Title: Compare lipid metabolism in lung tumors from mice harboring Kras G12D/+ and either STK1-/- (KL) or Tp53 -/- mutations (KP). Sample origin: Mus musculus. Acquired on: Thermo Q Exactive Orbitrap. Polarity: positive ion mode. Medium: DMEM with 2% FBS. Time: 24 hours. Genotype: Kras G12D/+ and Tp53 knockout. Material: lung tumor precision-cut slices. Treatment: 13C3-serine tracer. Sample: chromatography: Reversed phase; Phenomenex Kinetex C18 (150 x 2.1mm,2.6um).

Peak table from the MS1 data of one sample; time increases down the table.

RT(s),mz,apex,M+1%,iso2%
675,603.293,1.3e6,-,-
675,1215.818,1.2e6,-,-
675,855.557,9.2e5,-,-
675,647.422,9.0e5,-,-
675,978.828,8.5e5,-,-
675,933.800,8.5e5,-,-
675,710.510,6.5e5,-,-
676,852.553,3.9e6,53,-
676,951.617,3.8e6,57,21
676,831.557,2.5e6,68,-
676,1319.234,1.4e6,-,-
676,1727.121,1.4e6,48,-
676,1251.826,1.3e6,75,51
676,1321.240,9.1e5,-,-
676,932.796,8.8e5,-,-
676,946.600,7.2e5,-,-
676,672.540,7.1e5,-,-
676,865.795,6.3e5,79,-
676,1219.799,6.2e5,121,-
676,1149.778,5.5e5,-,-
676,1750.121,5.9e6,114,64
676,1195.797,2.3e6,-,-
676,1767.148,1.9e6,98,46
676,881.778,1.7e6,-,-
676,1663.108,1.4e6,-,-
676,1616.082,6.3e5,-,-
677,879.802,1.8e6,28,-
677,977.826,1.4e6,-,-
677,1203.826,1.4e6,92,37
677,1163.795,1.3e6,-,-
677,537.312,1.1e6,-,-
677,631.546,9.6e5,-,-
677,587.539,8.3e5,-,-
677,513.537,7.9e5,-,-
677,956.836,7.4e5,-,-
677,718.582,5.9e5,-,-
677,809.605,3.7e6,45,-
677,884.805,2.4e6,-,-
677,1013.633,1.5e6,-,-
677,1649.084,1.1e6,110,86
677,1173.808,1.1e6,-,-
677,822.563,8.2e5,-,-
677,1148.802,7.3e5,-,-
677,886.814,6.2e5,-,-
677,750.504,5.8e5,-,-
677,531.547,5.8e5,-,-
678,909.545,4.8e6,62,-
678,675.589,4.6e6,41,16
678,1227.826,3.4e6,89,48
678,734.568,1.8e6,51,-
678,952.832,1.4e6,-,-
678,692.593,1.0e6,-,-
678,1479.063,9.9e5,102,-
678,930.840,9.4e5,-,-
678,645.545,7.6e5,-,-
678,686.511,6.1e5,-,-
678,765.537,5.6e6,71,27
678,928.833,2.8e6,-,-
678,880.774,2.5e6,-,-
678,974.816,2.0e6,60,34
678,1210.816,1.9e6,-,-
678,1196.803,1.8e6,78,-
678,649.400,1.6e6,40,-
678,1320.237,1.4e6,-,-
678,1253.914,1.3e6,72,48
678,565.518,1.1e6,-,-
678,1164.798,9.3e5,-,-
678,833.573,9.3e5,-,-
678,686.476,9.1e5,-,-
678,856.774,8.8e5,86,-
678,1003.843,7.5e5,-,-
678,1000.832,6.8e5,-,-
678,1221.815,6.7e5,58,-
678,1261.814,6.6e5,-,-
679,1159.800,3.0e6,71,-
679,930.790,2.7e6,68,-
679,512.197,1.6e6,33,-
679,798.564,1.3e6,-,-
679,1014.636,1.2e6,45,-
679,1147.799,1.2e6,-,-
679,1003.648,8.1e5,71,-
679,622.572,6.3e5,-,-
679,712.527,6.2e5,-,-
679,517.446,6.2e5,-,-
679,1723.099,1.1e6,138,-
679,890.816,8.8e5,-,-
679,520.508,6.9e5,-,-
679,860.314,5.4e5,-,-
680,823.547,3.7e6,51,19
680,909.607,3.1e6,48,-
680,727.575,2.6e6,-,-
680,844.614,1.8e6,48,-
680,805.574,1.7e6,51,-
680,873.621,1.5e6,79,-
680,1699.099,1.4e6,141,-
680,760.201,1.1e6,70,-
680,1773.005,7.2e5,102,-
680,1687.109,7.1e5,-,-
680,868.590,6.7e5,-,-
680,566.522,6.6e5,-,-
680,800.581,6.5e5,-,-
680,820.549,5.9e5,-,-
680,989.633,4.4e6,59,21
680,856.595,2.0e6,-,-
680,887.005,1.1e6,-,-
680,1675.097,1.1e6,129,92
680,1233.816,7.6e5,-,-
680,736.527,6.5e5,63,-
680,1626.946,6.3e5,-,-
680,1679.125,6.3e5,115,-
681,742.537,2.8e6,54,-
681,965.633,1.7e6,65,-
681,1508.067,1.5e6,87,-
681,1026.693,1.4e6,85,35
681,813.975,1.0e6,91,-
681,1004.741,9.3e5,-,-
681,658.238,7.8e5,-,-
681,715.528,7.7e5,-,-
681,534.406,7.1e5,-,-
681,1447.057,7.0e5,-,-
681,1291.930,6.5e5,67,-
681,1481.071,6.2e5,-,-
681,687.478,5.5e5,-,-
681,1529.079,2.3e6,93,54
681,1422.052,1.4e6,67,39
681,797.530,1.3e6,-,-
681,1553.078,1.2e6,67,44
681,1617.094,1.2e6,87,-
681,1001.633,7.8e5,-,-
681,1611.085,6.4e5,116,86
682,662.511,6.1e6,45,-
682,736.490,3.4e6,-,-
682,1505.078,3.3e6,91,42
682,1434.053,1.6e6,114,51
682,776.520,1.3e6,33,-
682,1543.076,9.3e5,-,-
682,857.598,8.6e5,-,-
682,821.530,7.0e5,-,-
682,518.368,5.5e5,-,-
682,1484.068,4.9e6,92,46
682,796.548,2.0e6,50,-
682,1267.930,1.5e6,75,-
682,533.403,1.5e6,-,-
682,1458.052,1.2e6,69,-
682,814.577,1.1e6,-,-
682,736.585,1.1e6,-,-
682,563.539,9.4e5,46,-
682,1624.078,8.1e5,151,104
682,1446.052,6.6e5,-,-
683,1587.083,1.3e6,101,59
683,1602.083,6.2e5,106,77
683,1550.086,5.7e5,-,-
683,737.494,1.6e6,-,-
683,694.479,1.6e6,34,-
683,1177.810,1.5e6,67,-
683,811.530,8.2e5,-,-
683,858.524,7.6e5,-,-
683,935.561,6.4e5,-,-
684,752.519,5.5e6,44,-
684,982.567,4.6e6,60,29
684,987.522,3.8e6,57,-
684,813.574,2.5e6,-,-
684,834.525,1.8e6,-,-
684,1542.074,9.0e5,-,-
684,923.639,8.3e5,-,-
684,773.552,5.5e5,-,-
684,1189.811,1.1e6,-,-
684,789.575,8.0e5,-,-
684,906.820,5.8e5,-,-
685,715.575,3.2e6,44,-
685,814.594,1.1e6,64,-
685,923.620,1.1e6,63,-
685,1235.831,6.9e5,-,-
685,766.594,5.7e5,-,-
685,1601.080,5.5e5,-,-
686,721.645,1.0e6,45,-
686,1212.835,8.2e5,-,-
686,897.519,7.7e5,-,-
686,787.524,5.9e5,-,-
686,591.534,4.8e6,38,13
686,983.623,1.4e6,60,-
686,763.547,9.5e5,-,-
686,595.559,6.0e5,-,-
686,1680.120,5.8e5,-,-
687,785.606,4.5e6,42,-
687,1213.811,2.6e6,-,-
687,768.579,2.3e6,42,-
687,1534.084,2.1e6,100,-
687,772.547,1.1e6,-,-
687,1238.814,8.0e5,-,-
687,1190.815,7.9e5,54,-
687,1628.093,5.8e5,63,-
687,953.826,3.3e6,60,34
687,950.816,2.5e6,-,-
687,784.584,2.1e6,41,-
687,1211.831,1.4e6,-,-
687,1701.113,1.2e6,107,82
687,1255.788,1.2e6,65,-
687,826.536,1.2e6,42,-
687,973.638,1.1e6,-,-
687,1678.113,8.7e5,-,-
687,741.542,8.3e5,-,-
687,1619.106,8.2e5,107,-
687,824.578,8.1e5,-,-
687,534.488,7.5e5,-,-
687,540.535,6.5e5,-,-
687,777.563,6.0e5,-,-
687,1727.124,5.8e5,95,-
687,1778.149,5.6e5,-,-
688,564.429,3.1e6,33,-
688,516.425,2.9e6,26,-
688,842.589,1.8e6,62,-
688,747.535,1.7e6,-,-
688,745.585,1.4e6,48,-
688,818.592,1.4e6,-,-
688,1251.826,1.4e6,59,-
688,738.542,1.0e6,61,-
688,760.583,1.0e6,48,-
688,959.623,3.6e6,58,24
688,835.621,2.0e6,68,-
688,1449.071,1.3e6,57,-
688,825.563,9.5e5,-,-
688,1522.086,6.7e5,-,-
688,865.796,6.5e5,-,-
688,673.588,6.1e5,-,-
689,646.581,3.3e6,44,-
689,856.592,1.7e6,52,-
689,691.574,1.1e6,60,-
689,782.577,9.2e5,-,-
689,617.550,9.1e5,-,-
689,540.498,8.0e5,-,-
689,1148.803,5.7e5,-,-
689,688.528,3.4e6,53,-
689,746.533,3.0e6,-,-
689,802.534,1.6e6,39,-
689,722.562,1.3e6,-,-
689,894.601,1.2e6,65,-
689,850.559,7.5e5,-,-
690,1510.084,2.9e6,108,-
690,1227.826,2.2e6,75,48
690,897.584,1.7e6,67,-
690,666.507,1.6e6,-,-
690,1448.068,1.3e6,-,-
690,641.550,1.3e6,52,-
690,1453.102,7.5e5,75,-
690,914.611,7.0e5,-,-
690,1523.089,6.3e5,-,-
690,901.580,5.8e5,-,-
690,841.568,2.8e6,-,-
690,1474.084,2.7e6,94,51
690,637.555,1.7e6,45,-
690,1479.114,1.3e6,95,-
690,918.605,1.1e6,62,-
690,1585.103,9.2e5,-,-
690,589.555,7.1e5,-,-
691,1512.098,6.2e6,107,-
691,637.498,1.9e6,-,-
691,1592.145,1.1e6,103,-
691,819.595,9.8e5,-,-
691,1433.105,5.9e6,103,46
691,1421.104,5.1e6,76,46
691,1507.119,1.9e6,114,61
691,1426.136,1.7e6,66,-
691,1634.113,8.7e5,90,-
691,1457.109,7.1e5,-,-
692,681.523,3.5e6,36,-
692,873.584,2.3e6,50,-
692,1517.118,9.7e5,72,-
692,1511.137,7.8e5,-,-
692,741.527,7.7e5,-,-
692,870.600,7.7e5,-,-
692,1610.114,7.3e5,-,-
692,974.641,7.2e5,-,-
692,1581.135,6.9e5,-,-
692,1542.125,5.9e5,-,-
692,831.591,5.8e5,-,-
692,636.496,4.5e6,-,-
692,613.555,2.2e6,53,-
692,849.585,6.9e5,-,-
692,826.559,6.6e5,-,-
693,690.544,5.7e6,47,12
693,712.526,2.8e6,46,-
693,1557.136,2.3e6,97,66
693,776.580,2.0e6,54,-
693,1442.077,1.5e6,-,-
693,748.548,1.4e6,-,-
693,864.639,1.3e6,-,-
693,953.632,1.1e6,-,-
693,1418.078,1.1e6,-,-
693,1429.099,1.1e6,-,-
693,810.600,1.0e6,-,-
693,961.540,9.8e5,-,-
693,794.559,8.7e5,-,-
693,836.522,8.3e5,-,-
693,1586.112,8.1e5,-,-
693,1424.068,3.4e6,85,54
693,1533.135,1.6e6,119,77
693,1611.118,1.1e6,74,-
693,693.526,8.4e5,-,-
693,1541.119,8.2e5,-,-
694,1560.099,3.8e6,109,83
694,768.573,3.7e6,31,-
694,751.548,1.8e6,-,-
694,1584.098,1.1e6,-,-
694,682.561,4.2e6,65,-
694,1596.114,8.7e5,-,-
695,793.556,2.3e6,-,-
695,1396.074,1.1e6,-,-
695,521.512,9.5e5,-,-
695,1394.059,6.5e5,-,-
695,762.542,1.3e6,75,-
695,1420.035,1.1e6,76,-
695,1457.077,1.1e6,-,-
695,1406.101,7.4e5,-,-
696,812.522,3.0e6,63,-
696,1518.073,1.7e6,95,108
696,670.480,1.6e6,-,-
696,744.494,1.5e6,-,-
696,1595.105,1.4e6,-,-
696,705.525,1.2e6,-,-
696,765.585,7.2e5,-,-
696,1434.051,1.4e6,108,-
697,1571.110,2.3e6,117,53
698,1451.087,4.9e6,-,-
698,1444.036,3.2e6,87,43
698,740.512,3.0e6,-,-
698,1495.061,1.0e6,-,-
698,1371.024,7.6e5,-,-
698,513.200,6.8e5,-,-
698,652.538,5.9e5,-,-
698,802.537,5.7e5,-,-
698,1621.126,1.8e6,78,-
698,764.542,1.0e6,-,-
698,1775.018,9.9e5,-,-
698,1427.029,9.6e5,-,-
699,766.594,1.9e6,-,-
699,814.983,1.6e6,-,-
699,826.558,1.1e6,70,-
699,928.590,8.8e5,-,-
699,1450.083,5.5e6,-,-
699,915.595,4.3e6,62,17
699,1483.093,3.3e6,62,-
699,835.588,1.3e6,-,-
699,1263.831,1.0e6,93,-
699,1494.054,8.3e5,-,-
700,720.495,5.9e6,46,-
700,777.564,5.3e6,44,-
700,1496.092,4.4e6,85,40
700,817.569,4.0e6,76,39
700,512.197,2.6e6,-,-
700,880.585,2.5e6,-,-
700,902.807,2.1e6,-,-
700,888.013,1.8e6,92,-
700,1402.027,1.2e6,-,-
700,875.787,1.0e6,-,-
700,874.784,9.1e5,-,-
700,1587.121,8.1e5,-,-
700,736.583,4.8e6,40,-
700,738.541,3.9e6,52,-
700,520.508,2.5e6,-,-
700,704.522,2.1e6,-,-
700,1563.118,1.6e6,-,-
700,972.733,1.2e6,97,-
700,998.634,1.0e6,-,-
700,536.165,9.4e5,-,-
700,767.598,8.9e5,-,-
700,1589.133,8.8e5,-,-
700,951.820,7.6e5,-,-
701,657.235,3.5e6,41,-
701,839.560,3.4e6,-,-
701,641.302,2.1e6,-,-
701,678.543,1.7e6,47,-
701,702.506,1.4e6,-,-
701,726.507,1.3e6,-,-
701,815.485,1.2e6,67,-
701,788.559,1.2e6,-,-
701,1628.961,1.1e6,97,-
701,929.836,9.6e5,-,-
701,864.573,7.6e5,-,-
701,693.525,7.1e5,-,-
701,766.562,7.0e5,-,-
701,908.621,2.7e6,-,-
701,881.588,1.3e6,-,-
701,1583.121,1.2e6,-,-
701,524.531,1.2e6,-,-
701,1518.127,9.7e5,-,-
701,613.554,6.7e5,-,-
702,716.558,5.3e6,-,-
702,631.565,5.0e6,39,12
702,714.541,4.8e6,42,-
702,1476.098,2.4e6,86,62
702,1580.110,1.4e6,106,-
702,1470.051,1.4e6,94,-
702,542.540,9.6e5,-,-
702,1470.193,9.2e5,-,-
702,1435.121,3.7e6,80,-
702,672.495,2.2e6,51,-
702,891.595,2.2e6,53,-
702,1509.108,1.7e6,105,-
702,858.589,1.0e6,-,-
